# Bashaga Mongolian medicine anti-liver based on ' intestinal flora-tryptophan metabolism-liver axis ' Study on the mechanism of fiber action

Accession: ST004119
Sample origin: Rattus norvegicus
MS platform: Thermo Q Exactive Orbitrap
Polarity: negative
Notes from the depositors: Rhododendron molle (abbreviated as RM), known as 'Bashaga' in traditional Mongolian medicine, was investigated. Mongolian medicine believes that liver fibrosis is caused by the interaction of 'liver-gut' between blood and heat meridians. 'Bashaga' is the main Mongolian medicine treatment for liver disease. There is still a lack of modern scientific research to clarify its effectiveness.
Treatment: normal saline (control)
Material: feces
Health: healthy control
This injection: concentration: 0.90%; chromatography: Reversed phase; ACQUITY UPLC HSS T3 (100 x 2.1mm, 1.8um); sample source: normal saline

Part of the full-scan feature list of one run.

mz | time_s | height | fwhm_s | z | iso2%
245.0121 | 192 | 5.5e4 | 8 | - | -
133.0648 | 194 | 4.9e5 | 6 | - | -
323.0807 | 194 | 4.4e5 | 8 | - | -
136.8906 | 194 | 4.3e5 | 48 | - | -
343.0854 | 194 | 3.7e5 | 23 | - | -
329.0698 | 194 | 3.4e5 | 13 | - | -
209.0849 | 194 | 3.2e5 | 6 | - | -
377.2182 | 194 | 3.2e5 | 19 | - | -
497.3348 | 194 | 3.2e5 | 8 | - | -
295.1218 | 194 | 3.1e5 | 8 | - | -
241.0716 | 194 | 3.1e5 | 8 | - | -
305.1606 | 194 | 2.9e5 | 8 | - | -
247.1185 | 194 | 2.9e5 | 15 | - | -
247.1550 | 194 | 2.9e5 | 10 | - | -
213.0763 | 194 | 2.3e5 | 10 | - | -
179.0706 | 194 | 1.8e5 | 8 | - | -
135.0440 | 194 | 1.8e5 | 8 | - | -
278.1037 | 194 | 1.8e5 | 10 | - | -
425.1851 | 194 | 1.5e5 | 42 | - | -
327.1450 | 194 | 1.5e5 | 27 | - | -
321.1463 | 194 | 1.3e5 | 10 | - | -
291.1815 | 194 | 1.3e5 | 23 | - | -
345.1556 | 194 | 1.2e5 | 13 | - | -
261.1708 | 194 | 1.1e5 | 13 | - | -
361.1870 | 194 | 1.0e5 | 17 | - | -
199.0970 | 194 | 9.9e4 | 17 | - | -
303.6067 | 194 | 9.2e4 | 17 | - | -
489.1798 | 194 | 8.6e4 | 15 | - | -
308.1140 | 194 | 6.7e4 | 8 | - | -
261.1343 | 196 | 5.1e5 | 13 | - | -
265.1057 | 196 | 4.9e5 | 8 | - | -
628.4118 | 196 | 4.8e5 | 6 | - | -
253.1080 | 196 | 4.0e5 | 13 | - | -
203.1283 | 196 | 3.6e5 | 21 | - | -
291.1018 | 196 | 3.2e5 | 8 | - | -
262.0719 | 196 | 3.0e5 | 15 | - | -
473.3232 | 196 | 3.0e5 | 10 | - | -
403.1430 | 196 | 2.6e5 | 30 | - | -
297.1343 | 196 | 2.3e5 | 38 | - | -
461.1484 | 196 | 2.2e5 | 13 | - | -
317.1604 | 196 | 2.2e5 | 19 | - | -
255.1238 | 196 | 2.1e5 | 44 | - | -
425.2185 | 196 | 2.0e5 | 40 | - | -
362.1457 | 196 | 2.0e5 | 8 | - | -
275.0598 | 196 | 1.9e5 | 8 | - | -
151.0755 | 196 | 1.9e5 | 8 | - | -
447.1689 | 196 | 1.7e5 | 27 | - | -
359.1161 | 196 | 1.7e5 | 42 | - | -
283.0858 | 196 | 1.7e5 | 17 | - | -
545.3336 | 196 | 1.5e5 | 27 | - | -
464.2767 | 196 | 1.2e5 | 21 | - | -
470.2608 | 196 | 1.2e5 | 17 | - | -
369.1920 | 196 | 9.4e4 | 15 | - | -
252.0878 | 196 | 7.7e4 | 38 | - | -
197.0813 | 196 | 7.5e4 | 19 | - | -
713.4735 | 198 | 5.1e5 | 8 | - | -
285.1344 | 198 | 5.0e5 | 32 | - | -
319.2125 | 198 | 3.5e5 | 17 | - | -
424.2196 | 198 | 3.1e5 | 15 | - | -
132.0443 | 198 | 3.0e5 | 13 | - | -
591.2824 | 198 | 2.6e5 | 13 | 1 | -
795.4321 | 198 | 2.5e5 | 8 | - | -
196.0066 | 198 | 2.2e5 | 15 | - | -
353.1974 | 198 | 2.0e5 | 10 | - | -
482.2873 | 198 | 1.9e5 | 10 | - | -
631.2413 | 198 | 1.6e5 | 15 | - | -
365.1615 | 198 | 1.4e5 | 13 | - | -
234.0565 | 198 | 1.3e5 | 10 | - | -
162.8381 | 198 | 1.2e5 | 17 | - | -
299.1137 | 198 | 1.0e5 | 10 | - | -
479.1494 | 200 | 4.3e5 | 10 | - | -
275.1502 | 200 | 4.3e5 | 8 | - | -
224.0924 | 200 | 4.1e5 | 19 | - | -
826.5569 | 200 | 3.9e5 | 8 | - | -
333.1920 | 200 | 3.6e5 | 15 | - | -
431.1744 | 200 | 3.3e5 | 17 | - | -
289.9761 | 200 | 3.1e5 | 8 | - | -
229.1078 | 200 | 2.9e5 | 27 | - | -
420.2144 | 200 | 2.3e5 | 8 | - | -
258.0382 | 200 | 2.3e5 | 8 | - | -
277.1558 | 200 | 2.3e5 | 15 | - | -
151.0390 | 200 | 2.0e5 | 10 | - | -
254.1034 | 200 | 1.7e5 | 15 | - | -
276.0853 | 200 | 1.6e5 | 8 | - | -
215.1284 | 200 | 1.6e5 | 36 | - | -
315.1451 | 200 | 1.6e5 | 25 | - | -
373.0960 | 200 | 1.6e5 | 17 | - | -
269.1030 | 200 | 1.5e5 | 21 | - | -
325.0961 | 200 | 1.4e5 | 27 | - | -
303.1814 | 200 | 1.4e5 | 19 | - | -
313.1297 | 200 | 1.3e5 | 13 | - | -
221.0849 | 200 | 1.3e5 | 19 | - | -
217.1441 | 200 | 1.2e5 | 17 | - | -
419.2289 | 200 | 1.2e5 | 23 | - | -
429.1952 | 200 | 1.2e5 | 23 | - | -
505.2652 | 200 | 1.0e5 | 17 | - | -
357.1554 | 200 | 8.8e4 | 10 | - | -
427.1431 | 200 | 8.5e4 | 8 | - | -
313.1658 | 202 | 3.9e5 | 47 | - | -
349.1326 | 202 | 3.5e5 | 23 | - | -
